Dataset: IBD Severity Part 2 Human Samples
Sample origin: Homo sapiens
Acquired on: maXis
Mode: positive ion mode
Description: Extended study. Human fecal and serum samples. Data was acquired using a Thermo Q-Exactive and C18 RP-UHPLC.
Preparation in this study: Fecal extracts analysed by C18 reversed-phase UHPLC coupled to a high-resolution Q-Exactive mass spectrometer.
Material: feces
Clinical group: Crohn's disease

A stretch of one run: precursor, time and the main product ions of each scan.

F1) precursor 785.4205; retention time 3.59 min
785.4143 / 100; 133.0851 / 1; 764.4346 / 1

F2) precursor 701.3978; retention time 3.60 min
701.3932 / 100; 86.0970 / 3; 120.0786 / 3; 136.0758 / 3; 697.3596 / 2; 698.3596 / 2; 622.0193 / 2; 314.1169 / 2; 303.1723 / 2; 258.1106 / 1; 285.1622 / 1; 537.2378 / 1; 262.1182 / 1; 644.0222 / 1; 359.1654 / 1; 699.3228 / 1; 401.1677 / 1; 699.3755 / 1; 587.2817 / 1; 294.1453 / 1; 296.1709 / 1; 299.0935 / 1

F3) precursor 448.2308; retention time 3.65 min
448.2267 / 100; 120.0813 / 25; 303.1714 / 15; 180.1023 / 13; 445.2200 / 9; 187.1062 / 8; 124.0746 / 7; 86.0970 / 7; 84.0790 / 7; 242.1492 / 6; 308.1115 / 6; 110.0698 / 6; 186.0898 / 6; 243.1022 / 5; 304.1695 / 5; 370.2100 / 5; 129.1008 / 4; 185.1301 / 4; 357.1102 / 4; 437.2260 / 4; 343.1628 / 4; 262.1371 / 4

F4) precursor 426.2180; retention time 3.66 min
426.2145 / 100; 423.7078 / 4; 423.2072 / 3; 349.1831 / 2; 89.0593 / 1; 391.1908 / 1; 133.0871 / 1; 180.1023 / 1; 401.6946 / 1; 87.0428 / 1; 424.2086 / 1; 375.1957 / 1; 129.0540 / 1; 303.1447 / 1; 305.1552 / 1; 424.7121 / 1; 177.1125 / 1; 393.2075 / 1; 331.1731 / 1; 99.0450 / 1; 347.1689 / 1

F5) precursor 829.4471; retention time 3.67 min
829.4396 / 100; 133.0882 / 1; 205.1293 / 1; 827.4952 / 1; 134.0895 / 1

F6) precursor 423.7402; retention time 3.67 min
180.1017 / 100; 133.0845 / 64; 89.0597 / 63; 393.2114 / 48; 305.1607 / 45; 87.0448 / 36; 391.1942 / 35; 375.1940 / 34; 69.0347 / 33; 99.0434 / 32; 111.0456 / 32; 238.0392 / 31; 129.0583 / 30; 361.1094 / 28; 230.1254 / 27; 347.1678 / 25; 349.1830 / 25; 331.1724 / 21; 256.0491 / 20; 287.1455 / 20; 132.0789 / 18; 393.1386 / 18

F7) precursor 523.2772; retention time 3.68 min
523.2714 / 100; 227.1754 / 71; 295.1654 / 58; 199.1806 / 45; 86.0964 / 26; 340.2597 / 17; 296.1703 / 12; 520.2622 / 12; 520.7640 / 10; 180.1015 / 9; 228.1801 / 8; 182.0815 / 7; 277.1178 / 6; 521.3289 / 5; 303.1714 / 4; 521.2682 / 4; 295.1325 / 4; 469.3058 / 4; 521.1995 / 4; 133.0873 / 3; 341.2599 / 3; 243.1256 / 3

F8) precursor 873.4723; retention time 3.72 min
873.4659 / 100; 853.4873 / 1; 869.5493 / 1; 133.0848 / 1; 89.0597 / 1; 134.0899 / 1; 177.1124 / 1; 84.0434 / 1; 413.1660 / 1; 136.0740 / 1; 453.0081 / 1; 369.2389 / 1; 541.9502 / 1; 149.0662 / 1; 343.1535 / 1; 370.8873 / 1; 622.0265 / 1

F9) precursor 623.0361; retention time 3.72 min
623.0313 / 100; 540.0065 / 76; 558.0194 / 29; 477.9899 / 29; 475.9959 / 19; 393.9695 / 14; 455.9883 / 10; 415.9720 / 9; 541.0085 / 9; 413.9768 / 9; 331.9516 / 8; 351.9588 / 5; 353.9595 / 5; 457.9833 / 4; 125.9894 / 4; 289.9415 / 4; 559.0125 / 4; 373.9645 / 4; 589.3143 / 4; 478.9885 / 4

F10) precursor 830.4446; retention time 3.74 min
830.4395 / 100; 828.5164 / 87; 738.3799 / 65; 738.8783 / 42; 739.3804 / 28; 811.4918 / 23; 625.3183 / 19; 262.1512 / 18; 133.0856 / 15; 375.2366 / 10; 503.2918 / 10; 812.4928 / 9; 177.1129 / 8; 739.8847 / 8; 666.3531 / 7; 89.0586 / 7; 809.4400 / 7; 821.9230 / 6; 737.3940 / 5; 441.1993 / 5; 526.2557 / 5; 185.1275 / 5

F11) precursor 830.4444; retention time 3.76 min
828.5140 / 100; 830.4352 / 77; 738.3840 / 48; 738.8776 / 29; 811.4891 / 24; 625.3193 / 23; 739.3895 / 19; 262.1504 / 11; 177.1111 / 10; 503.2925 / 9; 221.1381 / 8; 554.2795 / 8; 809.4501 / 7; 812.5141 / 7; 810.4377 / 7; 812.4837 / 7; 821.9296 / 7; 175.1207 / 6; 441.1935 / 6; 729.3843 / 6; 185.1242 / 6; 376.2341 / 6

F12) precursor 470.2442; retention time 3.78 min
470.2412 / 100; 467.2343 / 5; 467.7354 / 4; 347.1716 / 3; 346.1146 / 2; 468.2323 / 2; 393.2070 / 1; 349.1849 / 1; 133.0852 / 1; 166.0893 / 1; 89.0584 / 1; 305.1563 / 1; 86.0963 / 1; 435.2215 / 1; 419.2285 / 1; 87.0429 / 1; 99.0434 / 1; 177.1123 / 1; 120.0784 / 1; 182.0955 / 1; 391.1820 / 1; 229.1564 / 1

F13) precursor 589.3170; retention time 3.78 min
589.3116 / 100; 586.3038 / 11; 586.8057 / 8; 133.0851 / 5; 89.0598 / 4; 587.3053 / 4; 177.1130 / 2; 215.1405 / 2; 303.1718 / 2; 437.2380 / 1; 305.1563 / 1; 261.1347 / 1; 578.3208 / 1; 111.0458 / 1; 587.8090 / 1; 243.1238 / 1; 349.1842 / 1; 393.2162 / 1; 578.8256 / 1; 302.1521 / 1; 87.0448 / 1; 173.0784 / 1

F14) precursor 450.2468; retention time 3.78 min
450.2440 / 100; 447.2354 / 7; 448.2295 / 6; 447.7362 / 5; 448.7311 / 3; 133.0859 / 3; 89.0604 / 3; 144.0771 / 3; 177.1127 / 3; 166.0893 / 2; 122.0642 / 1; 188.1031 / 1; 308.1126 / 1

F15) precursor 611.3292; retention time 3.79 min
611.3257 / 100; 608.3145 / 16; 609.3210 / 9; 133.0863 / 7; 608.8167 / 5; 89.0604 / 3; 177.1089 / 3; 481.2552 / 2; 217.1028 / 2; 600.3331 / 2; 287.1434 / 2; 389.1812 / 2; 437.2400 / 2; 343.1654 / 2; 243.1258 / 2; 229.1552 / 2; 349.1855 / 2; 597.3020 / 1; 604.5580 / 1; 483.2367 / 1; 261.1316 / 1; 175.0934 / 1

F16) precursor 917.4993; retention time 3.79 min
917.4944 / 100; 133.0868 / 5; 185.0549 / 5; 261.1262 / 4

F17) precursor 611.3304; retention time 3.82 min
611.3242 / 100; 608.3171 / 13; 608.8187 / 10; 133.0858 / 6; 609.3201 / 5; 89.0587 / 5; 177.1111 / 3; 305.1572 / 2; 609.8175 / 1; 261.1325 / 1; 87.0449 / 1; 221.1390 / 1; 600.3379 / 1; 287.1462 / 1; 419.2291 / 1; 393.2119 / 1; 349.1794 / 1; 437.2368 / 1; 90.0633 / 1; 243.1249 / 1; 375.1970 / 1; 438.2390 / 1

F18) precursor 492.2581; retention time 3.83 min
492.2538 / 100; 489.2438 / 4; 489.7463 / 3; 490.2454 / 2; 419.2212 / 1; 133.0851 / 1; 89.0605 / 1; 481.2571 / 1; 99.0449 / 1; 479.2401 / 1; 435.2194 / 1; 70.0636 / 1; 180.1025 / 1; 177.1137 / 1; 290.1154 / 1; 86.0970 / 1; 391.2108 / 1; 348.1506 / 1; 490.7358 / 1

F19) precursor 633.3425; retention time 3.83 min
633.3377 / 100; 630.3282 / 12; 630.8370 / 11; 343.1652 / 8; 631.3252 / 5; 133.0846 / 5; 89.0599 / 4; 305.1544 / 3; 177.1120 / 3; 481.2588 / 2; 631.8313 / 2; 344.1699 / 2; 511.2309 / 2; 393.2059 / 1; 217.1088 / 1; 303.1680 / 1; 622.3319 / 1; 261.1383 / 1; 86.0954 / 1; 349.1857 / 1; 90.0611 / 1; 230.1181 / 1

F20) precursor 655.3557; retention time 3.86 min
655.3519 / 100; 652.3419 / 15; 652.8427 / 12; 133.0848 / 6; 653.3468 / 4; 89.0586 / 4; 349.1822 / 4; 481.2614 / 4; 305.1567 / 3; 644.3676 / 2; 393.2127 / 2; 177.1098 / 2; 644.8555 / 2; 351.1539 / 2; 653.8346 / 2; 437.2390 / 2; 525.2940 / 1; 331.1723 / 1; 419.2309 / 1; 261.1348 / 1; 87.0411 / 1; 375.2026 / 1

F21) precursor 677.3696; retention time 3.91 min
677.3646 / 100; 674.3541 / 17; 674.8589 / 11; 133.0865 / 10; 675.3579 / 7; 89.0589 / 5; 666.3755 / 4; 437.2343 / 3; 177.1123 / 3; 305.1599 / 3; 287.1480 / 2; 525.2906 / 2; 666.8787 / 2; 393.2113 / 2; 265.1636 / 2; 217.1042 / 2; 675.8564 / 1; 349.1830 / 1; 261.1342 / 1; 87.0441 / 1; 283.1720 / 1; 667.3813 / 1

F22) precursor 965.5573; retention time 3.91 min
965.5523 / 100; 133.0865 / 3; 961.5995 / 3; 961.5129 / 2; 962.5263 / 2; 221.1413 / 2; 652.3517 / 2; 177.1152 / 1; 334.0610 / 1; 962.5924 / 1; 254.0793 / 1; 277.0489 / 1; 780.5713 / 1; 944.5694 / 1; 355.0375 / 1; 655.8594 / 1; 944.9142 / 1; 139.0390 / 1; 963.5084 / 1; 279.1478 / 1

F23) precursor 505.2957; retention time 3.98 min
503.2627 / 100; 503.6021 / 74; 133.0861 / 18; 177.1111 / 16; 202.0617 / 16; 89.0588 / 9; 486.5818 / 8; 144.0757 / 7; 486.9086 / 6; 493.9170 / 5; 120.0792 / 5; 170.0612 / 5; 491.9062 / 4; 180.1038 / 4; 492.2403 / 4; 70.0665 / 4; 502.2279 / 4; 166.0916 / 4; 437.2329 / 4; 303.1647 / 4; 124.0767 / 4; 467.3041 / 3

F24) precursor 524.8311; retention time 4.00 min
133.0853 / 100; 89.0595 / 81; 177.1125 / 51; 469.3051 / 40; 503.2653 / 35; 503.5997 / 33; 144.0771 / 28; 337.2542 / 27; 508.5865 / 22; 133.0598 / 22; 508.9222 / 19; 188.1032 / 18; 501.2532 / 16; 221.1402 / 16; 166.0905 / 15; 470.3100 / 15; 404.1731 / 13; 501.5934 / 13; 319.2420 / 12; 124.0813 / 12; 503.9354 / 12; 155.0976 / 12

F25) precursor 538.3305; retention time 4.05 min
517.9411 / 100; 518.2751 / 89; 133.0867 / 69; 523.2644 / 55; 523.5959 / 52; 89.0591 / 45; 483.3206 / 41; 523.9321 / 33; 515.9342 / 29; 437.2375 / 23; 518.6013 / 23; 349.1890 / 21; 221.1400 / 20; 177.1129 / 19; 521.2583 / 19; 516.2654 / 19; 166.0881 / 17; 525.2939 / 16; 147.0744 / 16; 337.2539 / 16; 521.5955 / 16; 305.1579 / 14

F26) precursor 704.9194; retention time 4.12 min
133.0867 / 100; 177.1117 / 67; 89.0594 / 63; 696.4014 / 34; 613.3440 / 20; 221.1384 / 18; 696.9003 / 17; 569.3167 / 17; 87.0449 / 17; 525.2896 / 16; 481.2632 / 14; 188.1022 / 14; 437.2383 / 11; 144.0778 / 11; 657.3652 / 10; 175.0949 / 10; 265.1667 / 10; 349.1819 / 9; 644.0107 / 9; 269.1496 / 9; 134.0916 / 8; 335.1873 / 8

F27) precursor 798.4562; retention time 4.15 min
133.0861 / 100; 177.1117 / 47; 437.2342 / 30; 221.1392 / 28; 305.1605 / 26; 798.4541 / 26; 393.2095 / 24; 349.1871 / 24; 569.3130 / 23; 89.0615 / 21; 303.1708 / 19; 591.3119 / 18; 795.9837 / 18; 283.1797 / 14; 265.1634 / 14; 657.3713 / 14; 419.2228 / 14; 481.2581 / 14; 309.1955 / 13; 593.3328 / 13; 373.2761 / 13; 463.2515 / 13

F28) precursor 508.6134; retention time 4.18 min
508.6145 / 100; 506.6088 / 31; 506.9432 / 20; 133.0874 / 14; 89.0605 / 11; 144.0789 / 7; 177.1138 / 7; 481.2672 / 5; 437.2400 / 4; 166.0918 / 3; 449.2413 / 3; 405.2126 / 3; 393.2151 / 2; 493.2699 / 2; 188.1033 / 2; 221.1409 / 2; 349.1837 / 2; 305.1597 / 1; 482.2763 / 1

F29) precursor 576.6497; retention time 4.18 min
576.6493 / 100; 574.6431 / 32; 574.9771 / 28; 133.0871 / 16; 89.0604 / 9; 481.2686 / 9; 525.2922 / 8; 437.2408 / 7; 569.3177 / 6; 393.2145 / 5; 349.1860 / 5; 166.0911 / 5; 177.1152 / 5; 305.1606 / 3; 261.1352 / 3; 570.3229 / 3; 144.0786 / 3; 87.0452 / 2; 526.2985 / 2; 419.2345 / 2; 199.0966 / 2; 221.1386 / 2

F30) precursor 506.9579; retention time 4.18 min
133.0871 / 100; 89.0604 / 83; 177.1138 / 37; 481.2670 / 28; 144.0785 / 19; 166.0913 / 17; 437.2382 / 16; 493.2654 / 13; 449.2421 / 12; 145.0866 / 12; 101.0611 / 11; 405.2139 / 10; 188.1032 / 10; 87.0451 / 10; 221.1417 / 9; 102.0692 / 8; 124.0810 / 8; 393.2103 / 7; 305.1628 / 7; 134.0926 / 7; 349.1891 / 7; 482.2736 / 6

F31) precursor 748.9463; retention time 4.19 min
133.0873 / 100; 177.1139 / 53; 89.0599 / 47; 221.1417 / 17; 740.4368 / 17; 131.0710 / 13; 349.1878 / 12; 87.0450 / 10; 393.2143 / 10; 481.2675 / 8; 283.1805 / 8; 437.2404 / 7; 415.2601 / 7; 740.9374 / 6; 101.0586 / 6; 309.1918 / 6; 741.4429 / 6; 525.2947 / 6; 175.0990 / 6; 613.3456 / 5; 327.2062 / 5; 569.3199 / 5

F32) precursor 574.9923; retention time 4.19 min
133.0874 / 100; 89.0604 / 63; 525.2935 / 47; 481.2672 / 47; 437.2422 / 39; 177.1139 / 34; 569.3209 / 28; 393.2131 / 25; 87.0454 / 16; 305.1600 / 16; 261.1334 / 14; 349.1862 / 12; 482.2705 / 11; 166.0914 / 11; 526.2969 / 11; 188.1059 / 9; 375.2036 / 9; 327.2032 / 9; 570.3226 / 9; 155.0713 / 8; 199.0978 / 8; 394.2252 / 8

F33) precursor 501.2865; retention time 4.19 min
133.0870 / 100; 89.0603 / 78; 177.1141 / 44; 102.0682 / 19; 145.0876 / 13; 155.1006 / 11; 124.0816 / 10; 221.1411 / 10; 134.0903 / 8; 131.0711 / 8; 481.2653 / 8; 73.0298 / 7; 87.0454 / 7; 146.0944 / 7; 101.0603 / 6; 80.0552 / 6; 175.0977 / 6; 144.0789 / 5; 493.2653 / 5; 90.0645 / 5; 189.1121 / 5; 166.0910 / 4

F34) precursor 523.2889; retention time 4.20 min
523.2906 / 100; 521.2853 / 31; 521.6191 / 22; 133.0870 / 6; 89.0601 / 5; 144.0787 / 3; 177.1138 / 3; 166.0919 / 3; 481.2650 / 3; 188.1049 / 2; 449.2426 / 2; 437.2379 / 2; 493.2716 / 2; 221.1405 / 1; 393.2157 / 1; 349.1881 / 1

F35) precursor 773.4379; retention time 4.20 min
773.4409 / 100; 133.0873 / 13; 770.9591 / 12; 771.4634 / 8; 762.4472 / 6; 177.1139 / 6; 89.0604 / 4; 770.4352 / 4; 762.9492 / 3; 569.3170 / 2; 763.4568 / 2; 221.1416 / 2; 349.1870 / 2; 525.2960 / 2; 393.2141 / 2; 437.2424 / 2; 481.2662 / 2; 269.1505 / 2; 613.3460 / 1; 175.1003 / 1; 614.3491 / 1; 657.3782 / 1

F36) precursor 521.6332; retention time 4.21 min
133.0876 / 100; 89.0603 / 79; 177.1143 / 69; 144.0785 / 46; 481.2657 / 31; 437.2436 / 25; 166.0919 / 23; 393.2154 / 22; 188.1065 / 22; 493.2640 / 19; 221.1410 / 17; 449.2421 / 17; 134.0907 / 13; 349.1850 / 12; 124.0811 / 12; 131.0722 / 8; 210.1181 / 8

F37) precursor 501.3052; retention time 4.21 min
133.0872 / 100; 89.0604 / 62; 177.1140 / 37; 102.0681 / 21; 124.0803 / 14; 134.0896 / 9; 145.0872 / 9; 80.0557 / 8; 87.0448 / 8; 155.1002 / 8; 221.1412 / 6; 146.0942 / 6; 199.1283 / 5; 131.0719 / 5; 327.2010 / 4; 283.1777 / 4; 481.2657 / 3; 188.1064 / 3; 90.0638 / 3; 73.0295 / 3; 345.1512 / 3; 219.1227 / 3

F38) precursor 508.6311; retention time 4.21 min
133.0877 / 100; 89.0603 / 64; 177.1132 / 36; 144.0781 / 19; 481.2687 / 17; 437.2411 / 13; 102.0693 / 12; 506.6090 / 10; 87.0448 / 10; 506.9430 / 10; 146.0949 / 10; 145.0869 / 10; 166.0906 / 9; 188.1067 / 9; 493.2709 / 9; 124.0810 / 9; 155.1000 / 8; 221.1417 / 8; 80.0550 / 7; 134.0900 / 7; 449.2414 / 7; 305.1585 / 7

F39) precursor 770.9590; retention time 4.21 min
133.0869 / 100; 177.1139 / 63; 770.9624 / 42; 89.0609 / 42; 221.1419 / 25; 762.9536 / 22; 437.2375 / 15; 762.4469 / 14; 525.2946 / 13; 393.2097 / 11; 349.1907 / 11; 265.1671 / 11; 763.4614 / 9; 261.1349 / 8; 481.2724 / 8; 210.1179 / 8; 569.3222 / 8; 701.4060 / 7; 613.3431 / 7; 305.1571 / 7; 327.2041 / 7; 134.0900 / 7

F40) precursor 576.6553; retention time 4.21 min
576.6495 / 100; 89.0605 / 71; 133.0873 / 71; 525.2942 / 35; 574.6415 / 28; 574.9777 / 28; 569.3214 / 28; 177.1139 / 28; 481.2699 / 27; 437.2404 / 25; 349.1888 / 19; 87.0441 / 17; 393.2126 / 15; 175.0988 / 12; 217.1068 / 12; 243.1246 / 12; 131.0712 / 12; 305.1635 / 10; 221.1412 / 9; 166.0896 / 9; 113.0616 / 8; 95.0502 / 8

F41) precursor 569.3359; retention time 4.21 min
133.0872 / 100; 89.0604 / 58; 177.1134 / 32; 283.1779 / 13; 437.2420 / 9; 523.2928 / 9; 525.2944 / 8; 87.0453 / 7; 327.2050 / 7; 481.2675 / 7; 195.1251 / 7; 131.0722 / 7; 371.2340 / 7; 113.0603 / 7; 124.0817 / 7; 239.1523 / 6; 221.1390 / 6; 175.0996 / 5; 459.2818 / 5; 137.0618 / 5; 415.2618 / 5; 567.3033 / 5

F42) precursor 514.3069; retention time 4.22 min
133.0872 / 100; 89.0603 / 66; 177.1134 / 38; 102.0689 / 13; 124.0827 / 11; 155.1005 / 10; 481.2652 / 9; 145.0859 / 9; 87.0453 / 8; 221.1412 / 8; 144.0779 / 8; 146.0953 / 7; 131.0721 / 7; 134.0916 / 6; 90.0640 / 6; 175.0990 / 6; 80.0549 / 5; 199.1279 / 5; 101.0603 / 5; 393.2170 / 5; 166.0915 / 5; 265.1681 / 4

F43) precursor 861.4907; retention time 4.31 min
861.4828 / 100; 859.0045 / 25; 859.5101 / 19; 133.0857 / 12; 177.1114 / 11; 850.4888 / 8; 857.5298 / 8; 453.2602 / 5; 219.1201 / 5; 858.4838 / 4; 851.5038 / 4; 454.2660 / 3; 89.0589 / 3; 850.9891 / 3; 437.2348 / 2; 221.1387 / 2; 353.2126 / 2; 613.3411 / 2; 701.3943 / 2; 175.0951 / 2; 393.2076 / 2; 265.1646 / 2

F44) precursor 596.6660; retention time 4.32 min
596.6619 / 100; 594.6576 / 23; 594.9918 / 22; 133.0853 / 8; 89.0603 / 6; 166.0902 / 5; 144.0763 / 5; 177.1121 / 4; 525.2889 / 3; 569.3146 / 2; 221.1367 / 2; 188.1032 / 2; 593.3289 / 2; 481.2618 / 2; 470.1781 / 1; 581.3172 / 1; 232.1286 / 1; 493.2641 / 1; 437.2437 / 1; 449.2350 / 1; 87.0441 / 1; 210.1205 / 1

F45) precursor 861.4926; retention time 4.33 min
133.0867 / 100; 861.4891 / 89; 89.0587 / 69; 177.1127 / 67; 393.2090 / 45; 221.1385 / 45; 525.2845 / 38; 481.2611 / 35; 437.2354 / 33; 349.1833 / 32; 613.3435 / 30; 459.2825 / 29; 415.2508 / 26; 859.8244 / 25; 438.2336 / 24; 859.4968 / 20; 569.3207 / 18; 503.3029 / 17; 265.1632 / 17; 327.2020 / 16; 134.0874 / 15; 283.1740 / 14

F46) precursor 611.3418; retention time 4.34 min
611.3373 / 100; 609.3303 / 24; 609.6660 / 20; 133.0853 / 11; 89.0598 / 6; 166.0900 / 5; 177.1119 / 5; 144.0757 / 4; 188.1017 / 4; 569.3168 / 4; 303.1711 / 3; 221.1383 / 3; 525.2885 / 2; 210.1167 / 2; 581.3168 / 2; 393.2076 / 2; 481.2575 / 2; 509.1863 / 1; 545.2043 / 1; 232.1287 / 1; 563.2126 / 1; 437.2288 / 1

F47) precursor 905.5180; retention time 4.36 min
905.5115 / 100; 903.5364 / 29; 133.0856 / 20; 903.0337 / 14; 177.1113 / 12; 89.0586 / 10; 221.1404 / 10; 903.4302 / 9; 901.4092 / 7; 902.4814 / 7; 902.4329 / 7; 895.0177 / 7; 175.0971 / 6; 214.1307 / 5; 283.1738 / 5; 894.5212 / 5; 266.1777 / 4; 701.4038 / 4; 309.1880 / 4; 889.8422 / 4; 526.3012 / 4; 592.3180 / 4

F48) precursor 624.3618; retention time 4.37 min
622.0288 / 100; 133.0852 / 4; 177.1116 / 2; 89.0596 / 2; 166.0898 / 2; 144.0764 / 1; 188.1030 / 1

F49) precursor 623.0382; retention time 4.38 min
623.0315 / 100; 133.0852 / 32; 89.0596 / 19; 177.1112 / 14; 166.0899 / 10; 144.0788 / 8; 188.1021 / 8; 540.0063 / 7; 613.3407 / 6; 221.1403 / 4; 569.3199 / 4; 393.2132 / 4; 210.1186 / 4

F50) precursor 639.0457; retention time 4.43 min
133.0869 / 100; 177.1111 / 49; 89.0597 / 40; 188.1030 / 37; 429.2580 / 21; 221.1374 / 20; 166.0889 / 19; 431.1808 / 16; 144.0785 / 15; 389.2763 / 13; 117.0927 / 12; 155.1007 / 12; 525.2931 / 11; 437.2441 / 11; 301.1524 / 11; 261.1311 / 10; 621.2753 / 10; 146.0943 / 10; 331.1724 / 9; 569.3005 / 9; 623.2963 / 9; 498.2187 / 9

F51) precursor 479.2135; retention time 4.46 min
268.1331 / 100; 238.1230 / 99; 380.3315 / 37; 211.1116 / 21; 269.1380 / 17; 239.1257 / 13; 210.0932 / 10; 212.1092 / 10; 381.3358 / 9; 224.0850 / 8; 182.0965 / 7; 398.3412 / 7; 479.2104 / 5; 250.1240 / 5; 117.0705 / 5; 181.1013 / 4; 91.0545 / 4; 167.0868 / 4; 240.0999 / 4; 449.1991 / 4; 226.0789 / 3; 213.1085 / 3

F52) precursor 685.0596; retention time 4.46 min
133.0865 / 100; 177.1117 / 65; 89.0602 / 57; 685.0527 / 50; 166.0891 / 30; 221.1387 / 25; 144.0770 / 22; 87.0449 / 16; 657.3589 / 15; 682.7031 / 15; 303.1692 / 13; 188.1011 / 13; 613.3448 / 13; 437.2540 / 12; 265.1655 / 12; 635.3297 / 11; 683.0386 / 11; 210.1161 / 10; 569.3110 / 10; 415.2594 / 10; 178.1137 / 9; 353.2135 / 9

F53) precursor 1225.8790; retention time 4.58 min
373.2744 / 100; 817.5835 / 76; 818.5857 / 43; 391.2847 / 37; 355.2639 / 30; 374.2779 / 25; 799.5725 / 24; 800.5771 / 12; 819.5900 / 11; 392.2879 / 9; 356.2679 / 8; 781.5637 / 5; 375.2810 / 4; 801.5773 / 3; 782.5656 / 3; 820.5927 / 3; 409.2955 / 2; 815.5688 / 2; 393.2918 / 1; 763.5476 / 1

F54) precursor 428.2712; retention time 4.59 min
355.2631 / 100; 356.2671 / 28; 373.2727 / 14; 411.2202 / 10; 337.2518 / 10; 357.2719 / 4; 428.2731 / 4; 213.1635 / 4; 338.2576 / 3; 319.2417 / 3; 374.2750 / 3; 145.1004 / 3; 207.1377 / 3; 167.1058 / 3; 199.1505 / 3; 241.1944 / 3; 259.1680 / 2; 392.2467 / 2; 245.1547 / 2; 227.1785 / 2; 173.1325 / 2; 107.0856 / 2

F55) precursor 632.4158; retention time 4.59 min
355.2637 / 100; 373.2737 / 51; 356.2667 / 29; 374.2769 / 11; 632.4149 / 7; 419.2634 / 6; 465.2540 / 5; 337.2546 / 4; 410.2617 / 4; 391.2831 / 4; 428.2663 / 4; 614.3998 / 4; 357.2739 / 3; 428.7686 / 3; 623.4058 / 3; 427.2601 / 3; 483.2644 / 3; 447.2423 / 2; 375.2823 / 2; 623.9050 / 2; 241.1973 / 2; 605.4045 / 2

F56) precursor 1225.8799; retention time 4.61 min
373.2736 / 100; 817.5833 / 77; 818.5870 / 44; 391.2853 / 38; 355.2632 / 30; 374.2777 / 25; 799.5722 / 25; 819.5880 / 13; 800.5740 / 12; 392.2891 / 10; 356.2662 / 8; 781.5650 / 6; 801.5756 / 4; 375.2808 / 3; 782.5641 / 3; 820.5927 / 3; 409.2941 / 2; 393.2930 / 2; 783.5709 / 2; 763.5453 / 1; 802.5893 / 1; 337.2580 / 1

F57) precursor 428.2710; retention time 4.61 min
355.2640 / 100; 356.2664 / 25; 373.2740 / 14; 337.2560 / 7; 428.2673 / 7; 411.2234 / 6; 319.2417 / 5; 374.2773 / 5; 241.1959 / 4; 159.1169 / 3; 338.2571 / 3; 261.1841 / 3; 161.1342 / 3; 175.1470 / 3; 259.1718 / 3; 227.1470 / 2; 357.2708 / 2; 227.1802 / 2; 145.1009 / 2; 199.1464 / 2; 185.1334 / 2; 320.2456 / 2

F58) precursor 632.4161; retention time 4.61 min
355.2638 / 100; 373.2754 / 43; 356.2674 / 23; 374.2770 / 14; 447.2385 / 7; 337.2561 / 6; 419.2593 / 5; 465.2536 / 5; 213.9705 / 4; 327.1334 / 4; 588.2554 / 4; 511.2017 / 4; 391.2849 / 4; 357.2668 / 4; 493.1956 / 4; 428.2740 / 3; 325.1558 / 3; 529.2206 / 3; 614.3973 / 3; 202.0842 / 3; 245.1510 / 3; 443.2356 / 3

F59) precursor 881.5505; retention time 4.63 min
355.2630 / 100; 373.2744 / 35; 356.2672 / 27; 389.2704 / 11; 374.2738 / 11; 357.2792 / 8; 371.2618 / 6; 337.2538 / 6; 391.2773 / 5; 390.2677 / 4; 358.2842 / 3; 353.2474 / 3; 245.1539 / 3; 589.2953 / 3; 431.2736 / 2; 389.2249 / 2; 407.2839 / 2; 372.2632 / 2; 469.2192 / 2; 629.2847 / 2; 107.0843 / 2; 392.2876 / 2

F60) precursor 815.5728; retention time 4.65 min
389.2690 / 100; 371.2580 / 86; 407.2782 / 73; 355.2639 / 30; 353.2458 / 28; 373.2722 / 26; 390.2726 / 21; 372.2611 / 18; 387.2518 / 18; 408.2818 / 15; 356.2708 / 12; 354.2495 / 12; 374.2776 / 8; 391.2763 / 8; 369.2444 / 6; 335.2377 / 6; 406.2637 / 6; 388.2561 / 5; 245.1590 / 4; 303.1677 / 4; 405.2643 / 4; 351.2247 / 4
